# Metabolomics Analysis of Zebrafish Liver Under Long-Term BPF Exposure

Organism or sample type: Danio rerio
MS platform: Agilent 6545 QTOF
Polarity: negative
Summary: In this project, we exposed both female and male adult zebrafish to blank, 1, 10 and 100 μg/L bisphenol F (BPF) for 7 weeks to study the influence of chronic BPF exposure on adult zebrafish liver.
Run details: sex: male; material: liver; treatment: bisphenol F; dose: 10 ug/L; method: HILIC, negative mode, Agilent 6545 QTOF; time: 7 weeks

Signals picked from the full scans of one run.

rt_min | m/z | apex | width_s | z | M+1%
7.80 | 157.1 | 3.1e2 | 47 | - | -
7.80 | 145.0 | 3.1e2 | 12 | - | -
7.80 | 560.9 | 2.4e2 | 8 | - | -
7.83 | 221.1 | 3.3e2 | 7 | - | -
7.97 | 151.0 | 3.2e2 | 4 | - | -
7.98 | 81.0 | 3.2e2 | 18 | - | -
8.00 | 272.9 | 2.3e2 | 7 | - | -
8.03 | 263.0 | 3.2e2 | 6 | - | -
8.07 | 528.0 | 3.1e2 | 8 | - | -
8.12 | 348.9 | 3.2e2 | 9 | - | -
8.17 | 173.0 | 3.2e2 | 8 | - | -
8.22 | 85.0 | 2.7e2 | 15 | - | -
8.27 | 216.9 | 3.5e2 | 10 | - | -
8.28 | 283.0 | 3.3e2 | 12 | - | -
8.30 | 101.1 | 2.9e2 | 18 | - | -
8.48 | 85.0 | 2.8e2 | 10 | - | -
8.50 | 121.0 | 3.1e2 | 7 | - | -
8.50 | 232.9 | 2.3e2 | 8 | - | -
8.55 | 157.1 | 3.4e2 | 7 | - | -
8.78 | 97.0 | 3.2e2 | 15 | - | -
8.81 | 157.1 | 2.9e2 | 14 | - | -
9.06 | 85.0 | 3.1e2 | 9 | - | -
9.29 | 97.0 | 2.5e2 | 7 | - | -
9.31 | 157.1 | 3.0e2 | 9 | - | -
9.39 | 121.0 | 2.7e2 | 13 | - | -
9.59 | 87.0 | 3.2e2 | 11 | - | -
9.66 | 101.1 | 2.5e2 | 9 | - | -
9.67 | 157.1 | 2.7e2 | 14 | - | -
9.87 | 166.1 | 2.7e2 | 10 | - | -
9.91 | 97.0 | 3.1e2 | 55 | - | -
10.01 | 293.2 | 3.4e2 | 61 | - | -
10.01 | 143.1 | 3.0e2 | 10 | - | -
10.12 | 560.9 | 2.6e2 | 32 | - | -
10.50 | 107.9 | 2.5e2 | 19 | - | -
10.80 | 143.1 | 3.1e2 | 21 | - | -
10.80 | 560.9 | 3.0e2 | 7 | - | -
11.15 | 293.2 | 3.4e2 | 84 | - | -
11.22 | 143.1 | 2.6e2 | 11 | - | -
11.32 | 89.0 | 3.2e2 | 7 | - | -
11.32 | 157.1 | 2.9e2 | 17 | - | -
11.47 | 97.0 | 2.4e2 | 6 | - | -
11.65 | 143.1 | 3.1e2 | 9 | - | -
11.71 | 116.9 | 2.8e2 | 6 | - | -
11.85 | 116.9 | 3.5e2 | 13 | - | -
11.86 | 97.0 | 2.5e2 | 21 | - | -
11.93 | 293.2 | 2.8e2 | 12 | - | -
11.95 | 107.9 | 2.7e2 | 9 | - | -
11.98 | 250.0 | 2.7e2 | 6 | - | -
12.08 | 560.9 | 2.8e2 | 23 | - | -
12.13 | 293.2 | 2.9e2 | 14 | - | -
12.23 | 123.9 | 3.1e2 | 9 | - | -
12.31 | 89.0 | 3.2e2 | 34 | - | -
12.56 | 194.9 | 3.1e2 | 6 | - | -
12.56 | 116.9 | 2.7e2 | 18 | - | -
12.74 | 250.0 | 2.6e2 | 14 | - | -
12.92 | 89.0 | 3.2e2 | 20 | - | -
13.04 | 133.0 | 2.6e2 | 23 | - | -
13.06 | 194.9 | 2.6e2 | 9 | - | -
13.11 | 339.9 | 2.9e2 | 29 | - | -
13.24 | 89.0 | 3.5e2 | 10 | - | -
13.36 | 96.0 | 3.3e2 | 13 | - | -
13.45 | 133.0 | 3.0e2 | 9 | - | -
13.50 | 89.0 | 3.2e2 | 8 | - | -
13.75 | 115.1 | 2.9e2 | 23 | - | -
14.32 | 77.0 | 3.5e2 | 13 | - | -
14.62 | 115.1 | 2.6e2 | 8 | - | -
15.16 | 123.9 | 3.1e2 | 23 | - | -
15.21 | 115.1 | 3.2e2 | 7 | - | -
15.33 | 293.2 | 2.9e2 | 15 | - | -
15.35 | 107.9 | 2.7e2 | 15 | - | -
15.91 | 123.9 | 3.5e2 | 26 | - | -
16.16 | 85.0 | 2.7e2 | 17 | - | -
16.28 | 246.0 | 3.1e2 | 22 | - | -
16.33 | 85.0 | 3.0e2 | 8 | - | -
16.36 | 415.0 | 2.5e2 | 12 | - | -
16.64 | 246.0 | 3.2e2 | 14 | - | -
16.78 | 415.0 | 2.6e2 | 11 | - | -
16.86 | 246.0 | 2.9e2 | 19 | - | -
17.21 | 246.0 | 3.2e2 | 10 | - | -
17.26 | 495.0 | 2.9e2 | 13 | - | -
17.34 | 415.0 | 2.5e2 | 9 | - | -
17.39 | 183.0 | 2.7e2 | 10 | - | -
17.51 | 95.0 | 2.8e2 | 18 | - | -
17.66 | 325.0 | 2.6e2 | 15 | - | -
17.76 | 265.0 | 2.7e2 | 10 | - | -
17.86 | 129.0 | 2.7e2 | 9 | - | -
17.94 | 246.0 | 3.5e2 | 55 | - | -
17.98 | 85.0 | 3.4e2 | 11 | - | -
18.01 | 95.0 | 2.8e2 | 9 | - | -
18.08 | 325.0 | 2.9e2 | 24 | - | -
18.19 | 196.0 | 2.9e2 | 17 | - | -
18.39 | 95.0 | 3.0e2 | 17 | - | -
18.43 | 957.0 | 2.6e2 | 8 | - | -
18.44 | 129.0 | 2.9e2 | 9 | - | -
18.69 | 246.0 | 2.9e2 | 11 | - | -
18.69 | 957.0 | 2.6e2 | 7 | - | -
18.81 | 85.0 | 2.6e2 | 14 | - | -
18.94 | 183.0 | 3.1e2 | 10 | - | -
19.11 | 325.0 | 3.1e2 | 46 | - | -
19.16 | 85.0 | 3.2e2 | 6 | - | -
19.38 | 415.0 | 2.3e2 | 8 | - | -
19.48 | 95.0 | 2.6e2 | 11 | - | -
19.85 | 495.0 | 3.1e2 | 8 | - | -
20.10 | 183.0 | 2.5e2 | 8 | - | -
20.16 | 491.0 | 3.0e2 | 30 | - | -
20.20 | 246.0 | 3.1e2 | 13 | - | -
20.38 | 246.0 | 2.8e2 | 7 | - | -
20.45 | 325.0 | 2.7e2 | 18 | - | -
20.48 | 85.0 | 3.3e2 | 24 | - | -
20.65 | 183.0 | 2.7e2 | 9 | - | -
20.71 | 491.0 | 3.5e2 | 28 | - | -
20.81 | 325.0 | 2.8e2 | 7 | - | -
20.95 | 495.0 | 2.6e2 | 17 | - | -
20.96 | 281.0 | 3.6e2 | 181 | - | -
21.01 | 85.0 | 3.4e2 | 15 | - | -
21.03 | 246.0 | 3.3e2 | 14 | - | -
21.11 | 196.0 | 2.9e2 | 32 | - | -
21.30 | 491.0 | 3.2e2 | 38 | - | -
21.58 | 85.0 | 3.4e2 | 36 | - | -
21.61 | 196.0 | 2.8e2 | 7 | - | -
21.70 | 95.0 | 2.6e2 | 14 | - | -
21.76 | 491.0 | 2.7e2 | 11 | - | -
21.90 | 85.0 | 3.4e2 | 36 | - | -
21.98 | 495.0 | 2.7e2 | 6 | - | -
22.16 | 325.0 | 2.7e2 | 12 | - | -
22.18 | 246.0 | 3.1e2 | 45 | - | -
22.26 | 196.0 | 3.1e2 | 26 | - | -
22.28 | 183.0 | 2.8e2 | 12 | - | -
22.38 | 95.0 | 2.7e2 | 9 | - | -
22.40 | 265.0 | 2.9e2 | 11 | - | -
22.68 | 95.0 | 3.2e2 | 25 | - | -
22.68 | 196.0 | 3.1e2 | 17 | - | -
22.95 | 129.0 | 2.7e2 | 16 | - | -
23.13 | 95.0 | 3.5e2 | 18 | - | -
23.17 | 246.0 | 3.0e2 | 20 | - | -
23.25 | 183.0 | 2.7e2 | 14 | - | -
23.38 | 325.0 | 3.1e2 | 17 | - | -
23.38 | 196.0 | 2.9e2 | 24 | - | -
23.80 | 325.0 | 2.8e2 | 12 | - | -
